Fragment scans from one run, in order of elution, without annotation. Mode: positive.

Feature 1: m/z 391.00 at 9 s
149.01[100]
278.73[84]
166.60[42]
233.11[33]
260.49[25]
110.29[8]
277.79[4]

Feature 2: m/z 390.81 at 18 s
278.54[100]
148.84[94]
166.74[41]
257.80[23]
260.80[13]
149.44[7]
292.64[6]
260.07[6]
296.71[3]

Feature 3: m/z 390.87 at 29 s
278.66[100]
166.69[70]
149.06[48]
260.95[22]
112.91[16]
260.13[13]
120.89[10]
241.53[4]
162.92[2]

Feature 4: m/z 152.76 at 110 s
120.90[100]
94.56[29]
108.73[9]
82.87[8]
134.79[8]
123.78[5]

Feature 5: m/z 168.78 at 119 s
150.66[100]
105.77[25]
108.59[25]
123.12[18]
121.83[18]
86.09[10]
148.48[5]

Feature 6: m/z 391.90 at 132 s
148.99[100]
278.71[41]
166.74[28]
279.81[12]
370.36[5]
260.55[4]
367.31[4]
259.68[4]
149.98[3]
291.43[3]
340.78[3]
148.31[2]
383.05[2]

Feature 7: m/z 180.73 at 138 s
162.84[100]
148.85[96]
137.84[51]
152.91[40]
124.95[31]
148.11[28]
122.80[22]
166.29[15]
161.81[10]
144.92[10]
180.98[9]
163.73[5]
97.84[5]
151.81[4]
134.87[4]

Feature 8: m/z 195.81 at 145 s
163.67[100]
181.56[47]
180.88[13]
176.92[13]
162.67[11]
179.49[4]
122.75[3]
151.90[2]
178.81[2]

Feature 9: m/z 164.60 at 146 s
149.58[100]
133.59[47]
131.77[29]
132.70[21]
104.96[18]
135.98[15]
164.23[15]
150.53[15]
164.89[11]
100.68[9]
117.55[9]
134.86[7]
145.87[7]
107.60[5]
147.39[4]
119.61[4]

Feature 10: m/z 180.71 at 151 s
162.73[100]
124.89[45]
148.72[43]
122.80[32]
152.87[29]
104.83[20]
181.10[17]
163.66[14]
166.51[12]
136.93[11]
119.87[9]
151.89[9]
149.32[8]
105.93[7]
124.15[6]
69.60[6]
120.83[5]
150.94[4]
82.82[3]
82.15[3]

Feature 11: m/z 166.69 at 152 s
148.89[100]
152.55[55]
104.80[24]
130.65[23]
120.06[22]
134.68[16]
148.11[13]
120.94[12]
133.96[11]
108.02[9]
139.07[4]
106.85[3]

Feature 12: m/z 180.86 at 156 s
162.78[100]
152.84[93]
181.08[83]
124.82[80]
104.92[56]
148.71[44]
122.80[43]
166.54[39]
163.65[21]
179.04[17]
144.93[12]
96.88[10]
141.93[7]
106.13[7]
161.96[5]
153.97[4]
154.68[3]

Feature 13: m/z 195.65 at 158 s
163.69[100]
180.64[79]
162.81[56]
181.57[37]
178.17[36]
132.85[26]
99.27[15]
159.00[14]
177.08[13]
96.41[10]
179.76[9]
195.66[5]
135.02[3]

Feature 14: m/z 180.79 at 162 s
181.13[100]
162.77[88]
148.56[87]
152.95[52]
124.78[38]
145.00[33]
151.96[33]
149.50[25]
122.82[21]
162.08[17]
133.48[15]
137.77[11]
104.95[9]
125.51[9]
178.72[8]
69.83[7]
163.82[7]
166.61[5]
165.79[4]
138.83[4]

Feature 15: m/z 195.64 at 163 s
163.37[100]
181.56[81]
177.18[27]
150.67[22]
132.81[20]
166.64[11]
180.29[10]
178.89[8]
164.10[4]
159.73[2]

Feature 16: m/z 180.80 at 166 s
162.85[100]
124.73[68]
152.81[61]
180.92[54]
166.62[40]
123.06[21]
148.09[16]
134.87[11]
161.08[10]
165.79[7]
141.22[5]
139.84[4]
69.64[4]
148.78[4]
164.03[3]
116.70[3]
104.44[3]

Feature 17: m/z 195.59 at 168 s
163.66[100]
181.22[58]
162.64[33]
132.57[30]
148.92[23]
88.84[19]
176.80[18]
195.98[12]
178.88[10]
134.68[8]
87.55[6]
177.93[6]
106.62[5]
159.49[5]
192.76[4]
92.98[4]
176.15[4]
108.85[3]
166.78[2]

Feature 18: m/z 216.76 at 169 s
198.66[100]
112.72[19]
216.59[19]
148.92[17]
146.97[17]
185.11[17]
201.79[13]
110.69[11]
197.50[11]
85.66[10]
181.58[9]
119.18[9]
159.74[7]
195.44[5]
128.96[3]

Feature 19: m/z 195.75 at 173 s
163.74[100]
181.41[94]
180.53[26]
178.58[17]
176.78[11]
179.31[9]
163.08[9]
149.90[8]
88.92[7]
91.90[4]
170.84[2]
132.72[2]
161.06[2]
119.05[2]

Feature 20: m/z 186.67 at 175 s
168.74[100]
150.42[59]
172.62[41]
151.12[32]
171.38[21]
155.02[19]
151.98[18]
122.79[16]
132.90[14]
153.61[12]
124.81[12]
141.01[10]
88.80[10]
167.83[9]
170.16[7]
142.02[6]
145.45[5]
114.08[5]
169.35[3]

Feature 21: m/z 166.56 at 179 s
152.47[100]
148.78[91]
119.97[30]
120.72[24]
150.88[17]
107.25[16]
138.94[14]
104.89[14]
130.53[12]
133.80[11]
134.98[7]
74.34[6]
138.19[2]

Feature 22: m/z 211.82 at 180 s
194.84[100]
148.97[19]
131.24[11]
151.16[10]
193.99[10]
192.98[9]
134.89[9]
197.03[7]
175.72[3]
192.35[3]
92.71[2]
168.94[2]

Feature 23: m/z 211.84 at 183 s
194.84[100]
149.03[33]
192.92[16]
122.87[13]
175.01[12]
193.77[7]
182.92[7]
141.70[5]
156.03[4]
183.84[4]
129.89[3]
135.79[3]

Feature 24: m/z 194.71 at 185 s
176.70[100]
161.53[63]
162.75[61]
132.78[45]
179.64[36]
88.83[31]
163.86[24]
150.84[22]
179.01[22]
177.45[19]
180.35[12]
166.97[11]
106.53[11]
131.69[11]
158.69[10]
87.04[7]
124.99[7]
87.77[6]
194.69[5]
165.08[3]

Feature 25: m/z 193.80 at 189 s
179.56[100]
161.70[81]
176.67[48]
161.08[32]
164.89[16]
130.81[13]
193.85[11]
178.32[8]
105.52[6]
146.70[5]
138.04[4]
163.41[4]
158.91[4]
135.15[2]

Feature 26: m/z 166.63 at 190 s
119.91[100]
152.76[41]
151.98[41]
148.67[34]
134.60[31]
104.55[13]
75.15[13]
106.51[10]
121.78[10]
130.74[9]
138.01[6]

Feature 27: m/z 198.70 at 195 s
180.83[100]
148.48[66]
170.48[64]
179.77[55]
184.16[50]
165.82[47]
96.86[45]
166.86[45]
187.49[36]
162.75[28]
110.76[28]
169.86[22]
113.98[18]
198.70[13]
182.53[13]
131.66[11]
169.14[9]
128.99[6]

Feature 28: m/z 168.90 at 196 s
150.82[100]
150.22[34]
107.00[23]
110.93[17]
122.89[16]
108.86[15]
154.59[15]
132.96[12]
126.85[7]
136.66[6]
151.88[3]
113.11[3]
58.80[3]
98.44[2]
131.65[2]
105.03[2]

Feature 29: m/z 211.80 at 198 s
148.98[100]
194.84[34]
175.56[10]
192.88[7]
69.75[7]
193.59[5]
138.86[5]
150.70[4]
122.91[3]
183.56[3]
70.98[3]

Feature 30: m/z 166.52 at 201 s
148.62[100]
152.57[74]
104.81[56]
151.87[52]
119.97[45]
121.18[26]
73.68[20]
134.55[14]
138.60[13]
132.72[8]
130.74[8]
133.34[4]
87.03[4]

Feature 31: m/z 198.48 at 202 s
180.77[100]
68.70[87]
179.80[41]
170.56[32]
138.86[31]
183.88[30]
166.87[27]
166.08[18]
118.67[16]
140.58[10]
152.50[6]
120.48[5]
127.61[5]

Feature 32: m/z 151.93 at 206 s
134.68[100]
132.92[16]
107.06[11]
122.80[10]
133.98[6]
108.91[5]
88.68[3]
44.71[3]
93.04[3]

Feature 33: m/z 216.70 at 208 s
198.90[100]
216.97[40]
198.20[37]
180.83[31]
201.56[20]
128.61[18]
159.95[16]
202.74[16]
113.92[13]
146.77[13]
115.02[13]
208.61[10]
160.87[9]
112.94[8]
183.77[6]
167.98[6]
129.39[5]

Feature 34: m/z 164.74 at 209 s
150.54[100]
149.61[55]
133.61[47]
132.65[44]
131.67[29]
104.85[24]
146.73[20]
164.74[13]
145.99[13]
122.25[13]
135.77[9]
120.70[7]
117.73[4]
106.98[4]
119.59[3]
107.64[2]

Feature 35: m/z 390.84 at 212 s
148.90[100]
278.70[57]
166.65[36]
259.90[10]
169.55[8]
298.69[7]
260.67[6]
320.56[6]
361.79[6]
365.87[5]
201.07[3]
202.89[3]
251.34[2]

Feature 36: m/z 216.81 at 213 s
198.81[100]
178.58[26]
136.51[17]
188.72[13]
146.75[13]
172.10[11]
155.00[11]
111.06[10]
94.65[9]
157.29[9]
206.34[8]
111.86[8]
162.92[6]
171.02[4]
177.64[3]
201.87[2]
160.95[2]

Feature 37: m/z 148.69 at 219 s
116.67[100]
134.60[60]
130.92[25]
133.95[22]
116.04[13]
148.44[6]
120.58[5]

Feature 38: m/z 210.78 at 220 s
148.94[100]
195.84[22]
192.66[13]
166.76[11]
177.71[11]
182.79[9]
178.74[9]
112.07[6]
164.61[6]
174.55[4]
123.12[4]
134.87[3]
190.91[3]

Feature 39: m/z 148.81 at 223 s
116.66[100]
134.59[67]
130.60[51]
105.46[15]
138.53[9]
148.58[6]

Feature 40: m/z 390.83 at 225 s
278.69[100]
148.94[93]
166.69[50]
259.80[21]
312.68[16]
149.60[15]
261.82[13]
290.52[7]
110.63[6]
373.18[5]
112.76[4]
362.65[4]
120.79[4]
184.58[3]
111.88[2]

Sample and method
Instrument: LCQ Advantage
Preparation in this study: Culture extracts fractionated into seven fractions (A-G), each run in triplicate; LC-MS/MS on an LCQ Advantage ion trap.
Run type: medium control
Treatment: untreated
Project: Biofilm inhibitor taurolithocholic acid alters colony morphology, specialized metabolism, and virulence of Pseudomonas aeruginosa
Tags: Bile acids, biofilms, taurolithocholic acid
Repository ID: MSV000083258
